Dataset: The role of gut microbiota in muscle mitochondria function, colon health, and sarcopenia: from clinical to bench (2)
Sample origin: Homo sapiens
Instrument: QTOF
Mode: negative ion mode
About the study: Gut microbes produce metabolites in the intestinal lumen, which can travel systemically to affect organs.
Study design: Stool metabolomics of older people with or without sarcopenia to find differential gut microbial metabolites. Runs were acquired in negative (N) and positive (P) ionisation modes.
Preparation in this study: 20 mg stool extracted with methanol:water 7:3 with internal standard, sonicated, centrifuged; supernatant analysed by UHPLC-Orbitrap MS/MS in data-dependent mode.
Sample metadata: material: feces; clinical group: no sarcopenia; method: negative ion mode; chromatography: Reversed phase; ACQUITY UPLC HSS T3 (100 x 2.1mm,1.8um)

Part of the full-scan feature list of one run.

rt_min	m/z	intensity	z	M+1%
3.12	955.968	2.6e2	-	-
3.13	269.102	1.4e3	-	-
3.13	529.154	5.3e2	-	-
3.13	177.845	5.0e2	-	-
3.13	365.123	4.5e2	-	-
3.13	307.061	4.2e2	-	-
3.14	125.874	7.8e2	-	-
3.14	259.155	6.7e2	-	-
3.14	273.088	3.2e2	-	-
3.15	379.103	6.2e2	-	-
3.15	184.885	3.3e2	-	-
3.15	217.851	3.1e2	-	-
3.16	255.089	6.9e2	-	-
3.16	165.912	4.6e2	-	-
3.17	241.065	8.3e2	-	-
3.17	411.107	8.2e2	-	-
3.17	375.130	6.4e2	-	-
3.17	438.123	6.2e2	-	-
3.17	127.871	5.4e2	-	-
3.17	383.096	4.5e2	-	-
3.17	145.862	3.8e2	-	-
3.17	201.888	3.4e2	-	-
3.17	400.139	8.5e2	-	-
3.17	436.116	6.4e2	-	-
3.17	230.102	4.5e2	-	-
3.17	261.134	4.1e2	-	-
3.18	283.081	8.9e2	-	-
3.18	187.861	7.4e2	-	-
3.18	532.156	6.6e2	-	-
3.18	525.004	5.2e2	-	-
3.19	516.212	5.6e2	-	-
3.19	243.897	3.9e2	-	-
3.19	311.116	3.7e2	-	-
3.19	560.980	3.0e2	-	-
3.20	220.062	1.1e3	-	-
3.20	718.300	8.3e2	1	46
3.21	287.104	7.2e2	-	-
3.21	367.095	3.7e2	-	-
3.22	267.090	6.9e2	-	-
3.22	331.118	6.0e2	-	-
